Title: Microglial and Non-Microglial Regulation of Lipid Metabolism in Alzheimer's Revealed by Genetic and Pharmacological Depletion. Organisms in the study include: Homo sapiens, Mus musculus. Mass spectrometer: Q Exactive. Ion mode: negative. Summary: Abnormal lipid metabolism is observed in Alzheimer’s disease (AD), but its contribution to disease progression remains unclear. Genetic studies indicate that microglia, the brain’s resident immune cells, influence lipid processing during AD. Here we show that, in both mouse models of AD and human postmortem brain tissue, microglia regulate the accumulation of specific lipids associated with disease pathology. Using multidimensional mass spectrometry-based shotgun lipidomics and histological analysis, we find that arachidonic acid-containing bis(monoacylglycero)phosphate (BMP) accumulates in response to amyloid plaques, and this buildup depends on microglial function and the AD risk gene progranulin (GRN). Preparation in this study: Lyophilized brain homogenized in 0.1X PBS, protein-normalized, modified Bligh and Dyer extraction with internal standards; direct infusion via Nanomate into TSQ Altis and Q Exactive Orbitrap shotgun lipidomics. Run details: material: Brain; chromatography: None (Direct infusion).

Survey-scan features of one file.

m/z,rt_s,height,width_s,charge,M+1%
764.533,74,5.7e5,9,1,23
788.518,74,5.3e5,9,-,-
742.535,74,4.9e5,12,1,51
762.561,74,4.8e5,13,1,42
778.571,74,4.5e5,10,1,64
830.518,74,4.4e5,9,1,43
787.526,74,4.3e5,12,-,-
738.503,74,4.3e5,10,-,-
727.543,74,4.2e5,10,-,-
832.603,74,4.0e5,10,-,-
784.501,74,4.0e5,10,1,55
830.543,74,3.9e5,8,-,-
777.561,74,3.6e5,10,-,-
752.496,74,3.5e5,9,-,-
754.571,74,3.4e5,9,-,-
793.595,74,3.3e5,4,1,41
866.542,74,3.2e5,9,-,-
860.589,74,3.2e5,12,-,-
805.511,74,3.2e5,10,-,-
882.525,74,2.8e5,2,-,-
808.500,74,2.8e5,10,1,68
819.528,74,2.8e5,12,1,22
816.607,74,2.5e5,11,1,47
758.485,74,2.4e5,10,1,55
832.639,74,2.3e5,9,1,38
871.558,74,2.1e5,2,-,-
800.496,74,2.1e5,4,1,54
824.496,74,2.0e5,10,1,60
839.635,74,1.9e5,8,-,-
761.513,74,1.9e5,8,-,-
627.376,74,1.8e5,4,-,-
850.520,74,1.7e5,2,-,-
744.410,74,1.7e5,3,-,-
842.623,74,1.6e5,5,1,54
821.625,74,1.6e5,4,-,-
856.533,74,1.5e5,10,1,40
808.558,74,1.4e5,4,1,50
807.569,74,1.3e5,2,-,-
752.555,74,1.3e5,4,-,-
631.504,74,1.2e5,19,1,48
872.633,74,1.2e5,2,-,-
689.482,74,1.2e5,4,-,-
702.541,74,1.2e5,4,-,-
878.493,74,1.2e5,4,1,57
854.514,74,1.2e5,5,-,-
806.497,74,1.1e5,6,-,-
754.512,74,1.1e5,3,-,-
603.473,74,1.1e5,8,-,-
877.669,74,9.8e4,10,-,-
783.529,74,9.8e4,10,-,-
858.550,74,9.1e4,7,-,-
898.503,74,9.0e4,8,-,-
870.617,74,9.0e4,10,-,-
865.667,74,8.6e4,7,-,-
755.552,74,8.3e4,3,-,-
568.265,74,8.2e4,7,-,-
830.624,74,7.9e4,4,1,63
784.440,74,7.8e4,9,-,-
558.330,74,7.7e4,4,-,-
852.934,74,6.8e4,11,-,-
718.536,74,6.6e4,4,-,-
876.524,74,6.2e4,3,-,-
890.680,74,6.2e4,5,-,-
650.400,74,6.1e4,8,-,-
865.567,74,6.1e4,8,-,-
718.529,75,9.1e4,4,-,-
808.544,75,6.4e4,4,-,-
500.959,81,2.1e5,19,-,-
976.924,81,6.0e4,10,-,-
770.565,81,6.8e4,15,-,-
792.933,81,6.2e4,8,-,-
952.928,82,7.4e4,8,-,-
992.918,82,7.3e4,24,-,-
921.925,82,6.2e4,9,-,-
934.938,82,6.0e4,6,-,-
842.929,82,1.0e5,8,-,-
770.932,82,7.5e4,19,-,-
955.926,82,7.0e4,6,-,-
738.943,82,6.5e4,12,-,-
788.939,82,6.5e4,12,-,-
630.537,82,6.3e4,21,-,-
748.523,83,2.8e5,44,-,-
748.524,83,3.4e5,6,-,-
772.582,83,7.7e4,4,-,-
987.836,84,9.4e4,11,-,-
782.563,84,9.0e4,8,1,50
746.556,84,7.9e4,3,-,-
795.530,85,9.0e4,14,-,-
874.604,85,6.9e4,16,-,-
892.641,86,1.7e5,12,-,-
861.545,86,6.8e4,20,1,65
881.618,86,6.2e4,12,-,-
901.539,86,6.0e4,7,-,-
695.473,87,2.3e5,40,-,-
861.592,87,1.2e5,14,-,-
916.650,87,6.7e4,10,-,-
866.499,87,7.6e4,11,-,-
718.535,87,6.2e4,4,-,-
526.954,88,9.5e4,20,-,-
910.548,89,9.9e4,21,-,-
682.587,90,2.3e5,40,-,-
559.950,91,1.6e5,22,-,-
775.931,91,7.8e4,25,-,-
684.583,91,6.7e4,38,-,-
600.509,91,1.5e6,63,-,-
587.497,91,4.8e5,63,1,17
601.495,91,8.3e4,56,-,-
602.516,91,8.3e4,29,-,-
625.941,92,7.5e4,14,-,-
718.525,92,9.4e4,2,-,-
834.574,92,6.4e4,19,1,60
598.494,93,6.3e5,63,1,45
601.513,93,6.0e5,62,-,-
602.506,93,4.5e5,63,1,41
628.540,93,1.8e5,55,1,42
683.590,93,1.2e5,13,-,-
586.494,94,1.3e6,63,-,-
588.490,94,4.2e5,34,1,36
692.939,94,1.2e5,27,-,-
642.942,94,1.2e5,16,-,-
609.946,94,1.1e5,28,-,-
792.932,94,9.2e4,16,-,-
725.934,94,7.4e4,10,-,-
908.920,94,6.6e4,9,-,-
675.938,95,7.0e4,16,-,-
592.946,95,1.4e5,15,-,-
875.924,95,6.8e4,18,1,65
509.953,96,1.5e5,25,-,-
542.949,96,1.2e5,12,-,-
793.555,97,6.9e4,17,-,-
892.925,97,6.5e4,25,-,-
709.454,99,6.7e4,35,-,-
752.555,100,8.6e4,14,-,-
825.928,103,7.3e4,39,-,-
754.937,104,2.2e5,34,1,21
952.928,104,8.2e4,18,-,-
718.532,104,5.9e4,17,-,-
904.926,104,1.4e5,23,-,-
688.946,104,9.8e4,28,-,-
776.555,105,1.4e5,26,-,-
970.916,105,1.5e5,39,1,26
788.939,105,9.0e4,32,-,-
852.838,106,7.1e4,17,-,-
604.947,109,9.5e4,19,-,-
518.970,109,8.6e4,4,-,-
934.937,109,7.3e4,38,-,-
568.966,109,6.8e4,24,-,-
784.948,109,6.4e4,3,-,-
870.924,110,1.5e5,60,-,-
654.944,114,2.0e5,28,-,-
554.951,114,1.7e5,10,-,-
720.936,114,1.4e5,25,-,-
704.941,114,1.1e5,34,-,-
770.932,114,8.4e4,21,-,-
504.954,114,7.6e4,5,-,-
668.960,114,7.5e4,3,-,-
626.948,114,6.9e4,54,-,-
942.921,114,6.8e4,4,-,-
538.956,114,6.6e4,28,-,-
768.953,114,6.2e4,31,-,-
718.957,114,6.1e4,13,-,-
820.929,115,2.3e5,61,-,-
620.942,115,8.1e4,18,-,-
918.925,115,7.9e4,6,-,-
888.932,115,7.1e4,7,-,-
576.951,115,6.8e4,5,-,-
886.919,115,1.3e5,24,-,-
775.931,115,7.7e4,23,1,57
852.934,115,7.7e4,29,-,-
954.923,116,2.9e5,61,-,-
854.930,116,2.5e5,60,-,-
823.539,117,7.5e4,3,-,-
795.530,117,6.4e4,12,-,-
798.555,117,2.3e5,7,-,-
798.555,119,2.4e5,13,-,-
880.608,119,7.0e4,9,-,-
986.912,121,3.2e5,67,-,-
776.545,125,9.7e4,7,-,-
793.554,125,6.1e4,7,-,-
780.512,126,1.1e5,5,-,-
838.632,133,9.3e4,3,-,-
565.436,134,8.2e5,10,1,36
798.555,134,3.2e5,10,-,-
884.532,134,2.5e5,9,-,-
863.608,134,1.8e5,9,1,23
500.959,134,1.7e5,4,-,-
559.950,134,1.7e5,5,-,-
886.603,134,1.7e5,9,1,58
592.946,134,1.4e5,4,-,-
642.942,134,1.3e5,5,2,43
804.934,134,1.3e5,7,-,-
870.553,134,1.2e5,12,-,-
892.641,134,1.2e5,9,-,-
588.952,134,1.1e5,6,-,-
659.943,134,1.0e5,5,-,-
568.436,134,9.2e4,6,-,-
638.949,134,8.3e4,3,-,-
576.951,134,7.7e4,6,-,-
936.914,134,7.7e4,18,-,-
992.918,134,7.2e4,7,-,-
